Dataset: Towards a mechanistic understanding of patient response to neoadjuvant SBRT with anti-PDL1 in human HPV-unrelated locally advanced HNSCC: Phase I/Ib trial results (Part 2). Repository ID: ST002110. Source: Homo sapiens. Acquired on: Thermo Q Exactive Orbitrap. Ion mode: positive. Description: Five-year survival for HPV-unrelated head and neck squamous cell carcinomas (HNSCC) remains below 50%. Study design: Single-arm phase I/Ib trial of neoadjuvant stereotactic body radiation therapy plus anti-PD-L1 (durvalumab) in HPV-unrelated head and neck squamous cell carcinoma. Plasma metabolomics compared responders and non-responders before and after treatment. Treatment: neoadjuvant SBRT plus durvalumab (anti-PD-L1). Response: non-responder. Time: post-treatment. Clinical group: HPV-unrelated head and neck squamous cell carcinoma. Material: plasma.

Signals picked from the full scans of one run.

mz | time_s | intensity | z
408.746 | 172 | 1.9e3 | -
520.339 | 172 | 8.2e4 | 1
542.321 | 172 | 1.7e4 | 1
798.596 | 172 | 2.2e3 | -
753.053 | 172 | 1.8e3 | -
125.000 | 172 | 1.8e3 | -
133.063 | 172 | 1.7e3 | -
252.174 | 173 | 1.8e3 | -
754.564 | 173 | 1.6e3 | -
836.671 | 173 | 1.6e3 | -
81.045 | 173 | 1.0e5 | -
113.071 | 173 | 8.0e4 | -
140.082 | 173 | 7.4e4 | -
95.060 | 173 | 2.7e4 | -
179.093 | 173 | 1.4e4 | -
163.133 | 173 | 9.4e3 | -
120.056 | 173 | 6.6e3 | -
76.039 | 173 | 6.4e3 | -
742.573 | 173 | 6.4e3 | -
100.039 | 173 | 6.1e3 | -
209.013 | 173 | 5.4e3 | -
744.588 | 173 | 4.9e3 | -
407.748 | 173 | 2.7e3 | -
825.557 | 173 | 1.8e3 | -
282.279 | 174 | 5.8e4 | 1
227.010 | 174 | 6.4e3 | -
175.954 | 174 | 5.6e3 | -
797.588 | 174 | 4.4e3 | -
179.933 | 174 | 2.9e3 | -
512.334 | 174 | 2.4e3 | -
192.138 | 174 | 1.8e3 | -
742.539 | 174 | 1.7e3 | -
106.001 | 174 | 1.6e3 | -
104.107 | 174 | 3.2e4 | -
158.986 | 174 | 4.3e3 | -
783.068 | 174 | 3.7e3 | -
133.033 | 174 | 2.4e3 | -
121.023 | 174 | 2.0e3 | -
116.071 | 174 | 1.7e3 | -
494.323 | 175 | 3.3e4 | -
112.519 | 175 | 4.0e3 | -
810.092 | 175 | 1.8e3 | -
268.263 | 176 | 1.3e4 | -
91.006 | 176 | 4.6e3 | -
460.279 | 176 | 2.2e3 | -
132.957 | 176 | 1.7e3 | -
186.985 | 176 | 1.4e3 | -
764.555 | 176 | 1.6e3 | -
152.047 | 177 | 3.6e3 | -
98.961 | 177 | 2.4e3 | -
184.112 | 177 | 1.6e3 | -
116.082 | 177 | 1.3e3 | -
104.107 | 177 | 2.1e4 | -
84.057 | 177 | 1.1e4 | -
495.327 | 177 | 1.1e4 | -
516.305 | 177 | 9.8e3 | 1
752.557 | 177 | 8.4e3 | -
354.336 | 177 | 8.4e3 | -
438.297 | 177 | 6.7e3 | -
366.336 | 177 | 6.3e3 | -
79.990 | 177 | 4.6e3 | -
176.953 | 177 | 4.3e3 | -
835.665 | 177 | 3.4e3 | -
802.535 | 177 | 3.0e3 | -
773.652 | 177 | 2.8e3 | -
148.112 | 177 | 2.6e3 | -
258.980 | 177 | 2.3e3 | -
226.216 | 177 | 2.3e3 | -
550.628 | 177 | 2.3e3 | -
822.538 | 177 | 2.2e3 | -
184.069 | 177 | 1.9e3 | -
820.619 | 177 | 1.5e3 | -
285.334 | 177 | 1.4e3 | -
112.019 | 178 | 2.3e4 | -
725.556 | 178 | 1.7e4 | -
226.180 | 178 | 1.1e4 | -
71.060 | 178 | 1.1e4 | -
792.552 | 178 | 4.9e3 | -
840.517 | 178 | 3.5e3 | -
305.303 | 178 | 3.2e3 | -
508.376 | 178 | 3.1e3 | -
584.472 | 178 | 2.7e3 | -
464.313 | 178 | 2.7e3 | -
177.952 | 178 | 2.5e3 | -
718.573 | 178 | 2.2e3 | -
333.334 | 178 | 1.8e3 | -
822.634 | 178 | 1.7e3 | -
231.251 | 178 | 1.6e3 | -
89.115 | 178 | 1.5e3 | -
496.420 | 178 | 4.1e3 | -
717.590 | 178 | 2.8e3 | -
205.017 | 178 | 1.2e3 | -
81.045 | 179 | 7.5e4 | -
113.071 | 179 | 5.6e4 | 1
140.082 | 179 | 4.9e4 | -
179.093 | 179 | 1.5e4 | -
98.071 | 179 | 1.1e4 | -
521.420 | 179 | 1.0e4 | -
561.412 | 179 | 5.8e3 | -
570.355 | 179 | 4.1e3 | 1
818.566 | 179 | 2.3e3 | -
85.076 | 179 | 2.1e3 | -
443.334 | 179 | 1.8e3 | -
215.125 | 179 | 1.8e3 | -
745.591 | 179 | 1.6e3 | -
163.098 | 180 | 1.2e4 | -
457.349 | 180 | 4.1e3 | -
839.634 | 180 | 1.9e3 | -
174.091 | 180 | 1.9e3 | -
114.017 | 180 | 1.8e3 | -
185.988 | 180 | 1.6e3 | -
438.379 | 180 | 1.5e3 | -
70.048 | 180 | 1.2e3 | -
90.507 | 181 | 4.8e3 | -
343.285 | 181 | 4.0e3 | -
781.053 | 181 | 2.5e3 | -
121.023 | 181 | 2.2e3 | -
819.572 | 181 | 2.1e3 | -
195.993 | 181 | 1.7e3 | -
231.928 | 181 | 1.6e3 | -
228.196 | 182 | 1.6e4 | -
244.190 | 182 | 9.5e3 | -
491.370 | 182 | 5.8e3 | -
452.394 | 182 | 5.4e3 | -
408.368 | 182 | 4.6e3 | -
743.576 | 182 | 3.7e3 | -
91.504 | 182 | 2.9e3 | -
240.232 | 182 | 2.5e3 | -
196.865 | 182 | 1.5e3 | -
469.388 | 182 | 1.7e4 | 1
104.107 | 182 | 1.2e4 | -
782.061 | 182 | 3.0e3 | -
820.581 | 182 | 2.5e3 | -
541.448 | 182 | 2.4e3 | -
139.915 | 183 | 9.3e3 | -
155.154 | 183 | 2.9e3 | -
364.342 | 183 | 2.8e3 | -
707.541 | 183 | 2.5e3 | -
821.587 | 183 | 2.3e3 | -
759.630 | 183 | 1.9e3 | -
93.057 | 183 | 1.0e3 | -
91.006 | 183 | 3.0e3 | -
770.061 | 183 | 2.4e3 | -
340.348 | 183 | 1.2e3 | -
103.955 | 184 | 1.2e5 | -
866.540 | 184 | 4.6e3 | -
540.446 | 184 | 4.3e3 | -
774.541 | 184 | 4.1e3 | -
864.523 | 184 | 3.4e3 | 1
774.599 | 184 | 3.0e3 | -
120.102 | 184 | 2.3e3 | -
798.596 | 184 | 2.1e3 | -
584.474 | 184 | 2.1e3 | -
125.000 | 184 | 1.9e3 | -
98.919 | 184 | 1.6e3 | -
524.370 | 184 | 8.2e4 | 1
140.082 | 184 | 8.0e4 | -
808.583 | 184 | 7.1e4 | 1
81.045 | 184 | 6.5e4 | -
121.974 | 184 | 3.4e4 | -
334.310 | 184 | 2.8e4 | 1
179.093 | 184 | 2.2e4 | -
768.589 | 184 | 2.1e4 | -
732.553 | 184 | 1.5e4 | 1
98.071 | 184 | 1.2e4 | -
701.558 | 184 | 1.0e4 | -
796.524 | 184 | 7.4e3 | 1
790.571 | 184 | 7.2e3 | -
838.510 | 184 | 7.1e3 | -
96.922 | 184 | 6.2e3 | -
138.906 | 184 | 5.9e3 | -
120.056 | 184 | 5.1e3 | -
890.540 | 184 | 4.5e3 | -
778.535 | 184 | 4.3e3 | 1
132.055 | 184 | 4.2e3 | -
824.555 | 184 | 4.0e3 | -
838.630 | 184 | 3.9e3 | -
152.082 | 184 | 3.8e3 | -
172.956 | 184 | 3.8e3 | -
140.904 | 184 | 3.6e3 | -
794.059 | 184 | 3.3e3 | -
723.541 | 184 | 3.2e3 | -
369.297 | 184 | 3.1e3 | -
103.095 | 184 | 3.1e3 | -
162.907 | 184 | 2.9e3 | -
468.419 | 184 | 2.9e3 | -
822.538 | 184 | 2.5e3 | -
604.311 | 184 | 2.5e3 | -
155.118 | 184 | 2.4e3 | -
182.018 | 184 | 2.4e3 | -
562.326 | 184 | 2.4e3 | -
216.923 | 184 | 2.1e3 | -
181.930 | 184 | 2.0e3 | -
135.117 | 184 | 1.9e3 | -
198.017 | 184 | 1.9e3 | -
184.112 | 184 | 1.8e3 | -
227.015 | 184 | 1.8e3 | -
658.740 | 184 | 1.7e3 | -
742.538 | 184 | 1.7e3 | -
214.253 | 184 | 1.5e3 | -
198.862 | 184 | 1.4e3 | -
151.123 | 184 | 1.4e3 | -
546.353 | 185 | 3.6e4 | 1
756.553 | 185 | 1.5e4 | 1
830.566 | 185 | 9.7e3 | -
754.535 | 185 | 5.5e3 | 1
110.071 | 185 | 5.3e3 | -
218.978 | 185 | 5.0e3 | -
76.039 | 185 | 3.9e3 | -
112.519 | 185 | 3.2e3 | -
375.214 | 185 | 3.0e3 | -
730.537 | 185 | 3.0e3 | -
568.338 | 185 | 2.4e3 | -
195.157 | 185 | 2.3e3 | -
482.846 | 185 | 2.0e3 | -
185.007 | 185 | 1.9e3 | -
820.525 | 185 | 1.9e3 | -
137.107 | 185 | 1.8e3 | -
184.018 | 185 | 1.7e3 | -
336.326 | 185 | 1.7e3 | -
848.553 | 185 | 1.7e3 | -
121.039 | 185 | 1.7e3 | -
185.988 | 185 | 1.6e3 | -
754.564 | 185 | 1.6e3 | -
482.405 | 185 | 1.5e3 | -
452.394 | 185 | 4.1e3 | -
326.378 | 185 | 3.4e3 | -
809.083 | 185 | 2.7e3 | -
123.100 | 185 | 1.3e3 | -
148.112 | 186 | 2.3e3 | -
178.159 | 186 | 1.7e3 | -
109.022 | 186 | 2.0e3 | -
394.352 | 186 | 1.5e3 | -
469.389 | 187 | 2.5e3 | -
395.220 | 187 | 2.5e3 | -
100.011 | 187 | 1.9e3 | -
86.060 | 187 | 1.9e3 | -
563.428 | 188 | 3.0e3 | -
384.347 | 188 | 2.3e3 | -
153.044 | 188 | 1.9e3 | -
81.045 | 188 | 9.0e4 | 1
140.082 | 188 | 4.9e4 | -
99.055 | 188 | 3.0e4 | -
163.098 | 188 | 1.4e4 | -
179.093 | 188 | 1.4e4 | -
71.060 | 188 | 9.5e3 | -
110.071 | 188 | 9.0e3 | -
753.588 | 188 | 3.4e3 | -
125.084 | 188 | 2.9e3 | -
135.067 | 188 | 2.3e3 | -
98.079 | 188 | 1.3e3 | -
105.953 | 189 | 5.8e4 | -
214.180 | 189 | 1.7e3 | -
138.091 | 189 | 1.3e3 | -
103.955 | 190 | 1.5e5 | -
171.149 | 190 | 2.8e4 | -
281.164 | 190 | 1.3e4 | -
380.209 | 190 | 7.8e3 | -
240.121 | 190 | 6.2e3 | -
233.110 | 190 | 5.0e3 | -
158.154 | 190 | 4.7e3 | -
75.100 | 190 | 4.5e3 | -
225.196 | 190 | 4.3e3 | -
807.067 | 190 | 4.2e3 | -
797.588 | 190 | 3.9e3 | -
593.477 | 190 | 3.6e3 | -
495.327 | 190 | 3.3e3 | -
781.052 | 190 | 3.3e3 | -
93.057 | 190 | 2.6e3 | -
550.628 | 190 | 2.6e3 | -
299.110 | 190 | 2.6e3 | -
252.196 | 190 | 2.3e3 | -
364.357 | 190 | 2.1e3 | -
283.263 | 190 | 1.9e3 | -
274.274 | 190 | 1.8e3 | -
354.285 | 190 | 5.6e3 | -
615.459 | 190 | 3.5e3 | -
89.507 | 190 | 2.6e3 | -
252.174 | 190 | 2.5e3 | -
137.096 | 190 | 2.4e3 | -
135.117 | 190 | 1.8e3 | -
179.063 | 190 | 1.7e3 | -
198.185 | 190 | 1.3e3 | -
212.164 | 190 | 1.2e3 | -
122.924 | 191 | 5.9e3 | -
199.180 | 191 | 3.3e3 | -
139.086 | 191 | 2.5e3 | -
228.232 | 191 | 1.9e3 | -
482.404 | 191 | 1.6e3 | -
105.953 | 191 | 5.0e4 | -
362.305 | 191 | 4.3e3 | -
616.463 | 191 | 2.4e3 | -
745.557 | 191 | 2.4e3 | -
751.572 | 191 | 2.3e3 | -
548.359 | 191 | 1.6e3 | -
310.310 | 193 | 8.2e3 | -
227.154 | 193 | 2.4e3 | -
124.087 | 193 | 3.4e5 | 1
520.339 | 193 | 2.0e5 | 1
542.321 | 193 | 6.9e4 | 1
82.945 | 193 | 5.2e4 | -
102.091 | 193 | 4.7e4 | -
100.076 | 193 | 2.4e4 | -
84.057 | 193 | 1.2e4 | -
600.280 | 193 | 8.4e3 | 1
96.922 | 193 | 8.3e3 | -
140.903 | 193 | 7.2e3 | -
88.068 | 193 | 6.7e3 | -
163.001 | 193 | 6.4e3 | -
111.092 | 193 | 5.5e3 | -
558.295 | 193 | 5.2e3 | -
135.084 | 193 | 4.7e3 | -
89.115 | 193 | 2.9e3 | -
120.102 | 193 | 2.8e3 | -
106.950 | 193 | 2.7e3 | -
206.894 | 193 | 2.6e3 | -
109.022 | 193 | 2.3e3 | -
231.251 | 193 | 2.3e3 | -
110.522 | 193 | 2.2e3 | -
151.123 | 193 | 2.2e3 | -
333.334 | 193 | 2.2e3 | -
240.232 | 193 | 1.9e3 | -
214.253 | 193 | 1.7e3 | -
185.988 | 193 | 1.6e3 | -
185.007 | 193 | 1.5e3 | -
70.048 | 193 | 1.5e3 | -
224.988 | 193 | 1.5e3 | -
104.107 | 194 | 1.7e4 | -
813.683 | 194 | 8.5e3 | -
706.537 | 194 | 4.8e3 | -
839.512 | 194 | 4.2e3 | -
181.930 | 194 | 4.1e3 | -
198.862 | 194 | 3.4e3 | -
258.980 | 194 | 3.2e3 | -
119.089 | 194 | 2.9e3 | -
604.311 | 194 | 2.9e3 | -
285.334 | 194 | 2.8e3 | -
224.011 | 194 | 2.8e3 | -
783.515 | 194 | 2.7e3 | -
212.201 | 194 | 2.7e3 | -
215.089 | 194 | 2.4e3 | -
268.263 | 194 | 2.4e3 | -
862.509 | 194 | 2.3e3 | -
288.633 | 194 | 2.2e3 | -
610.309 | 194 | 2.2e3 | -
343.285 | 194 | 2.0e3 | -
438.378 | 194 | 2.0e3 | -
867.542 | 194 | 1.8e3 | -
809.083 | 194 | 1.8e3 | -
256.152 | 194 | 1.8e3 | -
215.125 | 194 | 1.6e3 | -
132.138 | 194 | 1.1e3 | -
140.082 | 194 | 5.3e4 | -
179.093 | 194 | 2.8e4 | -
152.082 | 194 | 8.3e3 | -
150.103 | 194 | 3.5e3 | -
115.087 | 194 | 3.2e3 | -
753.589 | 194 | 2.6e3 | -
259.282 | 194 | 1.4e3 | -
130.533 | 195 | 4.3e3 | -
794.566 | 195 | 4.9e3 | -
835.664 | 195 | 2.0e3 | -
755.539 | 196 | 1.8e3 | -
545.343 | 196 | 1.5e3 | -
797.082 | 196 | 2.0e3 | -
183.020 | 197 | 1.8e3 | -
771.570 | 197 | 1.4e3 | -
794.060 | 197 | 2.1e3 | -
252.972 | 197 | 1.2e3 | -
81.045 | 198 | 1.3e5 | -
140.082 | 198 | 9.4e4 | -
113.071 | 198 | 8.9e4 | -
99.055 | 198 | 4.7e4 | -
95.060 | 198 | 3.5e4 | -
100.063 | 198 | 3.2e4 | -
122.071 | 198 | 3.2e4 | -
179.093 | 198 | 3.0e4 | -
163.098 | 198 | 2.9e4 | -
98.071 | 198 | 2.6e4 | -
85.040 | 198 | 2.0e4 | -
138.066 | 198 | 2.0e4 | -
136.087 | 198 | 2.0e4 | -
124.050 | 198 | 1.5e4 | -
161.082 | 198 | 1.4e4 | -
84.057 | 198 | 1.3e4 | -
120.055 | 198 | 1.2e4 | -
71.060 | 198 | 1.1e4 | -
110.071 | 198 | 1.0e4 | -
152.082 | 198 | 9.9e3 | -
149.082 | 198 | 8.5e3 | -
137.082 | 198 | 7.9e3 | -
72.044 | 198 | 7.8e3 | -
135.079 | 198 | 6.7e3 | -
109.076 | 198 | 5.8e3 | -
134.071 | 198 | 5.4e3 | -
107.060 | 198 | 5.3e3 | -
87.055 | 198 | 5.0e3 | -
135.066 | 198 | 4.7e3 | -
174.090 | 198 | 3.6e3 | -
172.152 | 198 | 3.3e3 | -
